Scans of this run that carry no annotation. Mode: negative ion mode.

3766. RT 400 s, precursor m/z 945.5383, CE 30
152.9956 Th, 32
171.0077 Th, 3
431.2209 Th, 100

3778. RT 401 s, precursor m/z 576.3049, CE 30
187.3022 Th, 5
379.2861 Th, 100

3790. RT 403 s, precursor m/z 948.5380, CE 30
152.9960 Th, 30
431.2207 Th, 100
431.5568 Th, 3

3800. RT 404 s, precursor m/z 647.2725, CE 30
579.2869 Th, 100

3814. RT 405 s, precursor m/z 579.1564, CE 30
125.0245 Th, 6
134.9757 Th, 4
148.9911 Th, 7
152.9854 Th, 10
164.9864 Th, 25
182.9967 Th, 5
206.9974 Th, 11
225.0077 Th, 100
243.0180 Th, 11
279.2334 Th, 16
299.0447 Th, 22
579.1593 Th, 26

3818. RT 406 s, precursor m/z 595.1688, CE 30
152.9955 Th, 100
171.0061 Th, 3
223.0015 Th, 17
241.0118 Th, 38
279.2331 Th, 95
315.0491 Th, 34
333.0598 Th, 3

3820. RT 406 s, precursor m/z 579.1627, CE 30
122.9758 Th, 5
125.0242 Th, 8
134.9747 Th, 4
148.9915 Th, 7
152.9859 Th, 11
164.9861 Th, 29
182.9970 Th, 5
206.9969 Th, 12
225.0075 Th, 100
243.0195 Th, 10
279.2328 Th, 15
299.0445 Th, 25
579.1695 Th, 21

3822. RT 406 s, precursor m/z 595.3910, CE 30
152.9955 Th, 100
171.0058 Th, 4
223.0014 Th, 16
241.0121 Th, 38
259.0224 Th, 3
279.2332 Th, 96
315.0490 Th, 36
333.0586 Th, 3

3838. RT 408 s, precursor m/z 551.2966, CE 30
130.0190 Th, 100
269.8489 Th, 54

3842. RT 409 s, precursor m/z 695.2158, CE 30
152.9967 Th, 34
247.0328 Th, 10
262.9387 Th, 25
324.9410 Th, 71
379.2845 Th, 32
382.9918 Th, 31
499.1559 Th, 49
516.1593 Th, 35
517.5679 Th, 18
525.1718 Th, 44
649.2115 Th, 52
659.1956 Th, 69
695.2137 Th, 100

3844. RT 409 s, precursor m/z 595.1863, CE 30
152.9955 Th, 100
171.0058 Th, 4
223.0014 Th, 16
241.0119 Th, 38
259.0225 Th, 3
279.2332 Th, 92
315.0489 Th, 34
333.0598 Th, 4

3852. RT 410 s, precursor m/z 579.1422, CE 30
122.9757 Th, 5
125.0240 Th, 8
148.9909 Th, 9
152.9860 Th, 10
164.9860 Th, 23
206.9971 Th, 13
225.0076 Th, 100
243.0179 Th, 8
279.2330 Th, 12
299.0443 Th, 26
579.1382 Th, 11

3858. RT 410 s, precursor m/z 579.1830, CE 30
125.0240 Th, 7
134.9757 Th, 5
148.9917 Th, 8
152.9861 Th, 10
164.9865 Th, 22
206.9971 Th, 10
225.0077 Th, 100
243.0181 Th, 5
279.2328 Th, 10
299.0443 Th, 24
579.1748 Th, 14

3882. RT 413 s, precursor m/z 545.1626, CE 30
110.9852 Th, 13
151.0159 Th, 16
163.8982 Th, 15
164.9050 Th, 87
167.0109 Th, 36
178.8836 Th, 80
178.9207 Th, 26
193.9073 Th, 100
194.9154 Th, 67
196.8950 Th, 13
210.9102 Th, 49
236.9263 Th, 12
248.9268 Th, 19
249.9330 Th, 24
250.9427 Th, 48
251.9508 Th, 11
252.9223 Th, 12
266.9375 Th, 38
267.9461 Th, 33
277.2181 Th, 23
527.1494 Th, 13
545.1637 Th, 26

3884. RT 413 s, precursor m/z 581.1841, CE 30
100.9332 Th, 17
116.9277 Th, 17
152.9957 Th, 26
164.9044 Th, 25
171.0064 Th, 27
172.9543 Th, 17
178.8849 Th, 23
179.8912 Th, 17
205.9072 Th, 30
206.9156 Th, 27
220.9314 Th, 15
227.0050 Th, 28
235.9179 Th, 21
236.9262 Th, 100
270.9314 Th, 18
277.2175 Th, 24
278.9380 Th, 34
310.9633 Th, 27
473.1409 Th, 27
490.1434 Th, 20
545.1591 Th, 15
581.1827 Th, 51

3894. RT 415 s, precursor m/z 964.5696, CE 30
245.0429 Th, 14
253.2167 Th, 6
254.2209 Th, 3
277.2175 Th, 34
445.2365 Th, 100
481.2583 Th, 61
482.2614 Th, 54

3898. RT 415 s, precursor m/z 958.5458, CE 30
245.0437 Th, 9
253.2177 Th, 5
476.2792 Th, 100
481.2581 Th, 64

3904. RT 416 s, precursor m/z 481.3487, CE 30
152.9956 Th, 65
171.0062 Th, 16
245.0433 Th, 100
253.2176 Th, 20

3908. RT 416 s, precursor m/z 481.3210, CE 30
152.9956 Th, 69
171.0063 Th, 17
245.0433 Th, 100
253.2173 Th, 19

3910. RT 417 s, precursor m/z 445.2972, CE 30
185.0223 Th, 3
277.2177 Th, 100

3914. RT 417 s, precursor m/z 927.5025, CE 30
245.0435 Th, 13
253.2170 Th, 11
481.2581 Th, 100

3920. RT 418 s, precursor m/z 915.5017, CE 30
245.0435 Th, 21
253.2176 Th, 11
481.2590 Th, 100

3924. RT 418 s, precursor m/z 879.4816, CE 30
152.9956 Th, 40
277.2184 Th, 11
433.2367 Th, 100
445.2372 Th, 19

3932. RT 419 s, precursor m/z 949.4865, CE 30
152.9961 Th, 6
245.0438 Th, 16
253.2187 Th, 11
433.2357 Th, 7
445.2379 Th, 8
481.2579 Th, 100
482.2654 Th, 3
949.4836 Th, 22

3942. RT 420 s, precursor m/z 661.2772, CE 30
152.9959 Th, 100
162.9193 Th, 7
171.0063 Th, 79
227.0351 Th, 5
279.2339 Th, 19
433.2363 Th, 35
489.2607 Th, 7
661.2809 Th, 29

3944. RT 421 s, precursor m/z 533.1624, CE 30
152.9955 Th, 46
164.9059 Th, 5
178.8842 Th, 100
180.8993 Th, 9
196.8942 Th, 7
365.2745 Th, 7
433.2337 Th, 6

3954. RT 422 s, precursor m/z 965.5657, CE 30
245.0425 Th, 10
246.0439 Th, 4
253.2175 Th, 6
277.2181 Th, 34
278.2205 Th, 21
445.2374 Th, 100
446.2408 Th, 93
481.2576 Th, 39
482.2611 Th, 50
483.2633 Th, 35

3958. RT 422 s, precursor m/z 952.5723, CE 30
152.9954 Th, 22
433.2372 Th, 100
481.2588 Th, 9

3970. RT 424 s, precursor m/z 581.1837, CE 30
100.9333 Th, 20
116.9279 Th, 20
152.9958 Th, 26
163.8977 Th, 24
164.9044 Th, 22
171.0055 Th, 24
172.9545 Th, 15
178.8835 Th, 18
205.9080 Th, 27
206.9158 Th, 33
220.9311 Th, 24
232.9313 Th, 14
235.9185 Th, 29
236.9260 Th, 100
276.9591 Th, 13
278.9377 Th, 24
310.9626 Th, 23
409.1703 Th, 12
473.1414 Th, 28
490.1436 Th, 30
545.1623 Th, 19
581.1848 Th, 53

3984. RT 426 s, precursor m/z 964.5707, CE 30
245.0431 Th, 10
253.2174 Th, 7
277.2169 Th, 7
445.2370 Th, 40
481.2585 Th, 100
482.2616 Th, 97

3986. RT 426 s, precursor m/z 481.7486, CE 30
152.9955 Th, 100
153.9985 Th, 16
171.0059 Th, 15
227.0326 Th, 7
228.0346 Th, 3
245.0434 Th, 89
246.0472 Th, 27
253.2173 Th, 12
254.2208 Th, 18

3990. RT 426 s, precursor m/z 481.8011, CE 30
152.9954 Th, 100
153.9993 Th, 14
171.0053 Th, 12
227.0323 Th, 7
228.0370 Th, 3
245.0434 Th, 79
246.0469 Th, 25
253.2168 Th, 8
254.2211 Th, 20

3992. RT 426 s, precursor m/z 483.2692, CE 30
152.9956 Th, 14
245.0437 Th, 5
247.0475 Th, 6
255.2330 Th, 100

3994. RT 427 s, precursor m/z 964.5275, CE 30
245.0440 Th, 7
253.2174 Th, 6
254.2215 Th, 3
277.2179 Th, 8
445.2366 Th, 36
481.2581 Th, 97
482.2611 Th, 100

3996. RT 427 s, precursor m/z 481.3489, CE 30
152.9956 Th, 100
171.0061 Th, 15
227.0325 Th, 8
245.0434 Th, 88
253.2174 Th, 23

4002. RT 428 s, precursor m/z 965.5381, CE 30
245.0435 Th, 7
253.2180 Th, 5
255.2325 Th, 9
445.2365 Th, 7
446.2422 Th, 7
481.2586 Th, 100
482.2606 Th, 20
483.2723 Th, 89

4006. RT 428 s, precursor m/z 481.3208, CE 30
152.9955 Th, 100
171.0062 Th, 15
227.0328 Th, 8
245.0434 Th, 79
253.2175 Th, 23

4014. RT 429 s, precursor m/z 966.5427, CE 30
152.9960 Th, 5
245.0427 Th, 10
253.2175 Th, 6
255.2330 Th, 13
256.2368 Th, 5
481.2586 Th, 93
482.2607 Th, 100
483.2734 Th, 93
484.2772 Th, 79

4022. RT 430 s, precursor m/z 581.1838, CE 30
100.9333 Th, 8
116.9278 Th, 9
152.9862 Th, 8
152.9945 Th, 14
163.8974 Th, 10
164.9860 Th, 24
171.0063 Th, 11
205.9082 Th, 9
206.9155 Th, 14
206.9965 Th, 10
220.9315 Th, 7
225.0076 Th, 100
235.9183 Th, 9
236.9263 Th, 36
243.0187 Th, 7
278.9379 Th, 8
281.2501 Th, 15
299.0447 Th, 21
310.9637 Th, 7
473.1421 Th, 10
490.1450 Th, 12
581.1818 Th, 41

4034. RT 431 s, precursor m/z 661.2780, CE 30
152.9952 Th, 100
171.0056 Th, 84
227.0306 Th, 7
279.2339 Th, 14
433.2366 Th, 39
616.0081 Th, 3
661.2803 Th, 38

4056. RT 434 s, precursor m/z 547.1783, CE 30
347.2596 Th, 7
379.2860 Th, 100

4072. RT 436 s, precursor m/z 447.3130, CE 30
279.2332 Th, 100

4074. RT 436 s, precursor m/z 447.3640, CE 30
279.2333 Th, 100

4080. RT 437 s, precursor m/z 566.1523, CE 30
163.8979 Th, 13
164.9047 Th, 7
167.0107 Th, 5
177.9124 Th, 25
179.8917 Th, 4
193.9076 Th, 100
194.9160 Th, 13
195.9228 Th, 6
205.9076 Th, 4
219.9245 Th, 5
231.9252 Th, 9
235.9179 Th, 8
249.9338 Th, 28
250.9429 Th, 10
279.2326 Th, 8
280.2363 Th, 10
281.2485 Th, 98
436.1937 Th, 6
441.1502 Th, 15
506.3248 Th, 4
512.1669 Th, 4
530.1762 Th, 44

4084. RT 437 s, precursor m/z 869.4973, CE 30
185.0217 Th, 57
253.2174 Th, 23
279.2332 Th, 84
421.2371 Th, 60
447.2529 Th, 100

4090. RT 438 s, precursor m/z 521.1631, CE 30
110.9854 Th, 13
116.9290 Th, 22
164.9043 Th, 100
178.8848 Th, 77
178.9207 Th, 35
180.9005 Th, 15
193.9084 Th, 73
194.9156 Th, 48
206.9140 Th, 19
210.9108 Th, 26
220.9318 Th, 12
236.9272 Th, 29
248.9265 Th, 22
249.9343 Th, 22
250.9427 Th, 68
252.9223 Th, 14
266.9361 Th, 19
267.9446 Th, 13
309.1528 Th, 11
447.2502 Th, 17
503.1570 Th, 13
521.1622 Th, 22

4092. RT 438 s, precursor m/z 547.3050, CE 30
110.9851 Th, 4
164.9050 Th, 21
167.0112 Th, 5
178.8842 Th, 17
178.9207 Th, 6
193.9079 Th, 21
194.9156 Th, 12
210.9103 Th, 7
236.9267 Th, 3
249.9342 Th, 5
250.9413 Th, 7
266.9366 Th, 6
267.9450 Th, 5
279.2335 Th, 4
347.2605 Th, 6
379.2859 Th, 100
511.1568 Th, 4
529.1669 Th, 4

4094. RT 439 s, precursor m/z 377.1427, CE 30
100.9332 Th, 16
116.9282 Th, 100

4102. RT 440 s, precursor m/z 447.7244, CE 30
279.2334 Th, 94
280.2365 Th, 100

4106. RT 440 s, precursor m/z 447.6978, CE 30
279.2332 Th, 100
280.2365 Th, 38

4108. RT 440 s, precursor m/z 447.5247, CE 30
279.2334 Th, 100

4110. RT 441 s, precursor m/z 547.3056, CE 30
110.9852 Th, 5
164.9048 Th, 23
164.9958 Th, 5
167.0109 Th, 9
178.8842 Th, 28
178.9209 Th, 8
193.9075 Th, 28
194.9157 Th, 18
210.9107 Th, 9
236.9272 Th, 4
248.9261 Th, 4
249.9348 Th, 10
250.9420 Th, 7
252.9216 Th, 5
266.9373 Th, 9
267.9449 Th, 6
279.2321 Th, 6
347.2595 Th, 7
379.1593 Th, 4
379.2862 Th, 100
511.1559 Th, 5
529.1675 Th, 6

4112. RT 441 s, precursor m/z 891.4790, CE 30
185.0222 Th, 43
185.1891 Th, 4
253.2162 Th, 19
279.2331 Th, 70
421.2377 Th, 55
447.2524 Th, 100
723.4640 Th, 4
891.4803 Th, 79

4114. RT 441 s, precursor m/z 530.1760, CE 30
110.9824 Th, 5
155.9510 Th, 6
163.8963 Th, 24
164.9026 Th, 6
167.0125 Th, 8
177.9133 Th, 29
189.9117 Th, 4
193.9081 Th, 100
194.9154 Th, 19
217.9059 Th, 4
219.9233 Th, 5
235.9196 Th, 7
249.9324 Th, 21
250.9402 Th, 9
279.2341 Th, 11
280.2358 Th, 37
427.1248 Th, 5
441.1546 Th, 9
447.2548 Th, 13
512.1632 Th, 6
530.1734 Th, 18

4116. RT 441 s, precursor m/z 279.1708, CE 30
279.2337 Th, 100

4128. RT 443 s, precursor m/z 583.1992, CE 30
116.9283 Th, 10
150.9810 Th, 6
152.9954 Th, 11
163.8961 Th, 7
167.0116 Th, 10
205.9085 Th, 11
206.9174 Th, 9
220.9287 Th, 6
227.0046 Th, 13
235.9196 Th, 12
236.9265 Th, 18
278.9309 Th, 7
279.2331 Th, 100
411.1863 Th, 12
447.2527 Th, 34
459.1572 Th, 7
474.1418 Th, 5
475.1605 Th, 16
492.1615 Th, 17
535.1777 Th, 5
547.1765 Th, 6
583.1980 Th, 29

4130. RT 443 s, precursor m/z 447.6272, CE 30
279.2334 Th, 100

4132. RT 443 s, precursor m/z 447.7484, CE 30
279.2331 Th, 43
280.2365 Th, 100

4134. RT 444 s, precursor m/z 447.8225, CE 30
279.2336 Th, 25
280.2368 Th, 100

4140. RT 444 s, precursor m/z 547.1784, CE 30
110.9852 Th, 12
163.8969 Th, 7
164.9046 Th, 43
167.0111 Th, 12
178.8844 Th, 33
178.9204 Th, 15
193.9079 Th, 50
194.9157 Th, 32
210.9108 Th, 16
236.9264 Th, 6
249.9343 Th, 13
250.9422 Th, 14
252.9214 Th, 8
266.9378 Th, 13
267.9446 Th, 8
279.2338 Th, 9
347.2606 Th, 8
379.1609 Th, 6
379.2859 Th, 100
511.1563 Th, 9
529.1671 Th, 9
547.1782 Th, 27

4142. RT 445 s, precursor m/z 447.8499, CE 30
279.2331 Th, 23
280.2367 Th, 100

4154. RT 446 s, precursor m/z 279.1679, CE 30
279.2344 Th, 100

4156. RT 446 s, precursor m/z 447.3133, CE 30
167.0112 Th, 6
185.0220 Th, 3
279.2333 Th, 100

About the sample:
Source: Ipomoea batatas
Mass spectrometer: Shimadzu LCMS-9030
Study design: Leaf metabolite profiles of four sweet potato cultivars grown in a randomized block trial in South Africa were compared by untargeted LC-MS. The aim was to find biochemical differences between cultivars.
Extract: 80% methanol
Method: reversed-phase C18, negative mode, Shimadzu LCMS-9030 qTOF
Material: leaves
Strain: Atacama
Run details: number: 3
Title: Metabolomic profiles of sweet potato (Ipomoea batatas) cultivars: Insights into biochemical differences
